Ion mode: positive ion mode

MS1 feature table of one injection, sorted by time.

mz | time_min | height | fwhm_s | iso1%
566.553 | 14.92 | 2.0e1 | 5 | -
520.502 | 14.92 | 1.9e1 | 5 | -
117.959 | 14.92 | 1.3e1 | 7 | -
483.282 | 14.92 | 1.0e1 | 3 | -
686.659 | 14.92 | 6.1e0 | 7 | -
568.588 | 14.93 | 2.0e1 | 3 | -
101.513 | 14.93 | 1.9e1 | 6 | -
558.495 | 14.93 | 1.6e1 | 3 | -
580.223 | 14.93 | 1.5e1 | 5 | -
113.979 | 14.93 | 1.1e1 | 5 | -
604.586 | 14.94 | 2.4e1 | 5 | -
556.569 | 14.94 | 1.3e1 | 4 | -
311.267 | 14.95 | 2.6e1 | 4 | -
580.589 | 14.95 | 1.9e1 | 5 | -
490.446 | 14.95 | 1.1e1 | 3 | -
526.435 | 14.95 | 9.3e0 | 4 | -
622.630 | 14.96 | 2.3e1 | 6 | -
110.022 | 14.96 | 1.6e1 | 7 | -
637.309 | 14.96 | 1.4e1 | 4 | -
565.544 | 14.96 | 1.1e1 | 4 | -
504.458 | 14.96 | 1.0e1 | 8 | -
647.623 | 14.96 | 9.1e0 | 4 | -
263.240 | 14.97 | 3.4e1 | 5 | -
540.555 | 14.97 | 1.9e1 | 4 | -
512.517 | 14.97 | 1.7e1 | 6 | -
579.567 | 14.97 | 1.3e1 | 4 | -
507.471 | 14.97 | 1.3e1 | 5 | -
508.488 | 14.98 | 2.6e1 | 7 | -
355.346 | 14.98 | 1.7e1 | 5 | -
101.967 | 14.98 | 1.1e1 | 7 | -
223.992 | 14.98 | 4.4e1 | 5 | -
467.288 | 14.98 | 3.0e1 | 6 | -
376.328 | 14.98 | 2.1e1 | 4 | -
335.168 | 14.98 | 1.9e1 | 4 | -
137.968 | 14.98 | 1.6e1 | 5 | -
715.197 | 14.98 | 1.4e1 | 3 | -
518.489 | 14.98 | 1.3e1 | 5 | -
103.959 | 14.98 | 1.1e1 | 3 | -
437.100 | 14.98 | 1.0e1 | 3 | -
569.578 | 14.98 | 1.0e1 | 7 | -
562.540 | 14.99 | 2.5e1 | 8 | -
256.917 | 14.99 | 1.7e1 | 3 | -
497.500 | 14.99 | 1.4e1 | 5 | -
440.414 | 14.99 | 8.1e0 | 5 | -
336.334 | 15.00 | 3.9e1 | 6 | -
185.996 | 15.00 | 1.2e1 | 7 | -
511.526 | 15.00 | 9.6e0 | 5 | -
536.522 | 15.01 | 3.1e1 | 6 | -
101.510 | 15.01 | 3.0e1 | 7 | -
506.468 | 15.01 | 1.8e1 | 5 | -
286.918 | 15.01 | 1.7e1 | 3 | -
662.650 | 15.01 | 1.4e1 | 4 | -
319.310 | 15.01 | 8.1e0 | 4 | -
273.167 | 15.01 | 6.4e0 | 4 | -
109.521 | 15.01 | 6.1e0 | 6 | -
604.577 | 15.02 | 2.8e1 | 4 | -
586.535 | 15.02 | 1.5e1 | 6 | -
145.957 | 15.03 | 3.9e1 | 3 | -
542.215 | 15.03 | 1.5e1 | 8 | -
658.624 | 15.03 | 1.4e1 | 5 | -
619.606 | 15.03 | 1.2e1 | 3 | -
621.266 | 15.03 | 4.9e1 | 5 | -
245.886 | 15.03 | 4.0e1 | 3 | -
453.788 | 15.03 | 2.6e1 | 3 | -
498.506 | 15.03 | 1.5e1 | 3 | -
304.980 | 15.03 | 1.2e1 | 3 | -
225.005 | 15.03 | 7.1e0 | 4 | -
602.573 | 15.04 | 1.2e1 | 7 | -
736.464 | 15.04 | 7.1e0 | 3 | -
592.571 | 15.05 | 2.6e1 | 3 | -
566.568 | 15.05 | 2.5e1 | 9 | -
512.525 | 15.05 | 2.4e1 | 11 | -
494.462 | 15.05 | 2.1e1 | 4 | -
608.605 | 15.05 | 2.0e1 | 6 | -
735.478 | 15.05 | 1.7e1 | 6 | -
620.270 | 15.05 | 1.5e1 | 4 | -
607.600 | 15.05 | 1.3e1 | 6 | -
154.971 | 15.05 | 1.0e1 | 5 | -
606.609 | 15.06 | 2.0e1 | 3 | -
628.583 | 15.06 | 1.1e1 | 4 | -
115.969 | 15.07 | 5.1e1 | 34 | -
664.652 | 15.07 | 1.9e1 | 5 | -
618.609 | 15.07 | 1.8e1 | 7 | -
524.528 | 15.08 | 3.1e1 | 6 | 36
508.279 | 15.08 | 2.5e1 | 5 | -
114.018 | 15.08 | 2.4e1 | 15 | -
302.983 | 15.08 | 2.2e1 | 5 | -
156.995 | 15.08 | 1.5e1 | 9 | -
125.972 | 15.08 | 1.1e1 | 7 | -
286.913 | 15.09 | 2.6e1 | 8 | -
103.959 | 15.09 | 1.2e1 | 3 | -
620.617 | 15.09 | 1.9e1 | 6 | -
480.457 | 15.09 | 1.7e1 | 4 | -
628.603 | 15.09 | 1.6e1 | 5 | -
137.970 | 15.09 | 1.6e1 | 10 | -
582.229 | 15.09 | 1.2e1 | 7 | -
270.280 | 15.09 | 1.0e1 | 4 | -
506.477 | 15.10 | 2.7e1 | 7 | -
564.547 | 15.10 | 2.4e1 | 2 | -
580.219 | 15.10 | 1.9e1 | 4 | -
520.502 | 15.10 | 1.8e1 | 5 | -
630.604 | 15.10 | 1.6e1 | 7 | -
644.615 | 15.11 | 2.1e1 | 6 | -
484.499 | 15.11 | 1.9e1 | 3 | -
553.543 | 15.11 | 1.4e1 | 5 | -
454.432 | 15.11 | 1.1e1 | 3 | -
165.997 | 15.12 | 3.9e1 | 12 | -
138.983 | 15.12 | 3.8e1 | 10 | -
602.574 | 15.12 | 1.8e1 | 6 | -
927.247 | 15.12 | 1.7e1 | 9 | -
659.622 | 15.12 | 1.0e1 | 7 | -
654.333 | 15.12 | 9.1e0 | 4 | -
284.920 | 15.13 | 4.8e1 | 24 | -
110.021 | 15.13 | 2.2e1 | 8 | -
100.962 | 15.13 | 2.2e1 | 12 | -
543.204 | 15.13 | 1.8e1 | 5 | -
102.510 | 15.13 | 1.0e1 | 3 | -
561.524 | 15.13 | 1.0e1 | 8 | -
587.555 | 15.13 | 6.1e0 | 5 | -
510.503 | 15.14 | 3.6e1 | 3 | -
101.013 | 15.14 | 3.6e1 | 25 | -
659.646 | 15.14 | 1.0e1 | 5 | -
244.889 | 15.14 | 2.4e1 | 4 | -
665.655 | 15.14 | 1.2e1 | 4 | -
639.663 | 15.14 | 8.7e0 | 6 | -
550.544 | 15.15 | 3.1e1 | 9 | -
548.524 | 15.15 | 3.1e1 | 3 | -
596.609 | 15.15 | 2.5e1 | 9 | -
113.972 | 15.15 | 1.8e1 | 5 | -
509.500 | 15.15 | 1.4e1 | 4 | -
539.218 | 15.15 | 1.3e1 | 4 | -
383.205 | 15.15 | 9.1e0 | 2 | -
494.462 | 15.16 | 2.6e1 | 5 | -
117.964 | 15.16 | 2.3e1 | 13 | -
634.626 | 15.16 | 2.1e1 | 3 | -
610.625 | 15.16 | 1.9e1 | 3 | -
494.817 | 15.16 | 1.7e1 | 8 | -
302.904 | 15.16 | 1.3e1 | 4 | -
607.574 | 15.16 | 1.3e1 | 4 | -
691.677 | 15.16 | 1.2e1 | 4 | -
536.519 | 15.17 | 3.2e1 | 6 | -
574.535 | 15.17 | 2.5e1 | 7 | -
113.522 | 15.17 | 1.7e1 | 5 | -
535.521 | 15.17 | 1.4e1 | 5 | -
492.460 | 15.17 | 1.1e1 | 4 | -
145.961 | 15.18 | 4.1e1 | 22 | -
580.590 | 15.18 | 2.9e1 | 3 | -
595.624 | 15.18 | 1.7e1 | 5 | -
621.610 | 15.18 | 1.6e1 | 9 | -
635.623 | 15.18 | 1.4e1 | 3 | -
682.640 | 15.18 | 1.2e1 | 6 | 58
603.574 | 15.19 | 1.8e1 | 4 | -
633.622 | 15.19 | 1.6e1 | 4 | -
551.537 | 15.19 | 1.5e1 | 4 | -
138.985 | 15.20 | 3.2e1 | 4 | -
540.560 | 15.20 | 2.3e1 | 4 | -
649.644 | 15.20 | 1.5e1 | 6 | -
590.560 | 15.20 | 2.7e1 | 4 | -
589.548 | 15.20 | 1.2e1 | 12 | -
101.512 | 15.21 | 4.5e1 | 20 | -
650.650 | 15.21 | 2.2e1 | 4 | -
646.629 | 15.21 | 1.9e1 | 6 | -
702.684 | 15.21 | 1.1e1 | 5 | -
154.972 | 15.21 | 1.1e1 | 4 | -
136.028 | 15.21 | 1.0e1 | 14 | -
497.488 | 15.21 | 9.1e0 | 3 | -
165.997 | 15.22 | 3.6e1 | 5 | -
302.980 | 15.22 | 1.5e1 | 4 | -
642.572 | 15.23 | 1.8e1 | 8 | -
677.659 | 15.23 | 1.7e1 | 4 | -
102.131 | 15.23 | 1.5e1 | 3 | -
688.685 | 15.23 | 1.3e1 | 7 | -
578.574 | 15.24 | 3.7e1 | 12 | -
552.550 | 15.24 | 3.5e1 | 5 | -
510.509 | 15.24 | 3.3e1 | 7 | -
498.509 | 15.24 | 2.6e1 | 7 | -
244.892 | 15.24 | 2.1e1 | 4 | -
506.473 | 15.24 | 1.8e1 | 4 | -
541.209 | 15.25 | 3.1e1 | 6 | -
590.573 | 15.25 | 2.9e1 | 3 | -
648.631 | 15.25 | 2.1e1 | 4 | 66
616.593 | 15.25 | 1.8e1 | 3 | -
112.114 | 15.25 | 1.2e1 | 5 | -
594.597 | 15.26 | 2.9e1 | 7 | -
105.962 | 15.26 | 1.1e1 | 9 | -
614.584 | 15.27 | 1.9e1 | 6 | -
674.663 | 15.27 | 1.9e1 | 8 | -
470.477 | 15.27 | 1.8e1 | 3 | -
570.505 | 15.27 | 1.6e1 | 4 | -
142.996 | 15.28 | 3.8e1 | 5 | -
588.545 | 15.28 | 2.4e1 | 4 | -
113.967 | 15.28 | 2.0e1 | 4 | -
552.542 | 15.29 | 3.8e1 | 4 | -
704.699 | 15.29 | 1.5e1 | 5 | -
523.510 | 15.29 | 1.4e1 | 3 | -
716.193 | 15.29 | 9.1e0 | 5 | -
284.920 | 15.30 | 4.6e1 | 4 | -
522.515 | 15.30 | 3.5e1 | 4 | -
536.515 | 15.30 | 3.2e1 | 4 | -
595.582 | 15.30 | 2.5e1 | 6 | -
